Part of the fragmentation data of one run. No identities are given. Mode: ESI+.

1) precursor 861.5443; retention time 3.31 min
masses = { 232.9841,325.0311,503.2395,517.2546,535.2566,559.2528,577.2748,676.6378,801.5197,801.5451,861.5435 };
heights = { 0.05,0.07,0.33,0.62,0.03,0.03,0.71,0.03,0.09,0.06,1.00 };

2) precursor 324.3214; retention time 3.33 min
masses = { 87.0422,95.0839,113.0593,115.0746,116.9680,134.9799,162.9626,195.0421,201.0529,242.2472,279.1000,289.1806,307.2697,324.3252 };
heights = { 0.06,0.06,0.04,0.04,0.06,0.03,0.04,0.05,0.07,0.23,0.16,0.04,0.05,1.00 };

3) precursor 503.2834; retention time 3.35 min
masses = { 309.1354,309.2113,323.2269,327.2264,341.2354,383.2483,441.2098,443.2676,444.2794,503.2808 };
heights = { 0.05,0.68,0.97,0.03,0.13,0.54,0.04,1.00,0.04,0.06 };

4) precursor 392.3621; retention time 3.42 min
masses = { 59.0625,69.0353,113.0604,149.0232,150.0286,167.0305,168.0407,195.0354,234.2133,271.9378,280.1643,314.9218,392.3650 };
heights = { 1.00,0.05,0.22,0.27,0.19,0.06,0.03,0.06,0.05,0.05,0.08,0.06,0.41 };

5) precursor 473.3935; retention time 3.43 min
masses = { 59.0631,88.0770,116.9673,150.0316,195.0359,228.1994,232.9796,237.0790,237.0895,279.0935,353.2406,413.2617,414.2598,473.3886 };
heights = { 0.09,0.84,0.29,0.04,0.94,0.05,0.04,0.08,0.08,0.52,0.14,0.26,0.06,1.00 };

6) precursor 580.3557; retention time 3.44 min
masses = { 116.9684,195.0361,580.3614 };
heights = { 0.08,1.00,0.28 };

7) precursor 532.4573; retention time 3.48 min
masses = { 83.0903,100.1124,120.0866,195.0386,338.3531,369.3325,471.2767,471.2911,472.2766,472.3181,473.2599,489.3028,497.3965,515.3187 };
heights = { 0.08,0.64,0.12,0.16,0.11,0.40,0.11,0.08,0.11,0.08,0.17,1.00,0.11,0.09 };

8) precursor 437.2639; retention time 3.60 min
masses = { 59.0624,116.9701,153.0542,195.0330,243.0807,256.9641,274.9726,316.9806,377.0587,389.2255,389.2349,419.2361,419.3521,437.2591 };
heights = { 0.45,0.06,0.06,0.18,0.05,0.50,0.07,0.12,0.06,0.05,0.12,0.07,0.25,1.00 };

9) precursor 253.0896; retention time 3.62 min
masses = { 59.0628,114.9512,116.9681,134.9792,195.0361,253.0899 };
heights = { 0.44,0.03,0.67,0.07,1.00,0.10 };

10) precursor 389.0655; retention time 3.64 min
masses = { 116.9683,134.9789,195.0358,371.0545,389.0648 };
heights = { 0.29,0.04,1.00,0.19,0.06 };

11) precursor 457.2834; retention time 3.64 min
masses = { 323.2255,341.2314,396.9928,397.2641,457.2816 };
heights = { 1.00,0.08,0.05,0.14,0.96 };

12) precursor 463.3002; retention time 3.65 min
masses = { 104.9918,195.0366,329.2416,329.2659,381.2997,403.2799,463.3003 };
heights = { 0.10,0.03,0.09,0.03,1.00,0.17,0.31 };

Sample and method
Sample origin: Mus musculus
Study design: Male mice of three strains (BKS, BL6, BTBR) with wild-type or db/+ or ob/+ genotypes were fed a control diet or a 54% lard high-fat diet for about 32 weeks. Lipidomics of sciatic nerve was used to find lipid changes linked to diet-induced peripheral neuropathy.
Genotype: ob/+ heterozygote
Method: QTOF positive mode
Strain: BTBR
Treatment: high-fat diet (54% kcal lard)
Time: 36 weeks of age
Material: sciatic nerve
Title: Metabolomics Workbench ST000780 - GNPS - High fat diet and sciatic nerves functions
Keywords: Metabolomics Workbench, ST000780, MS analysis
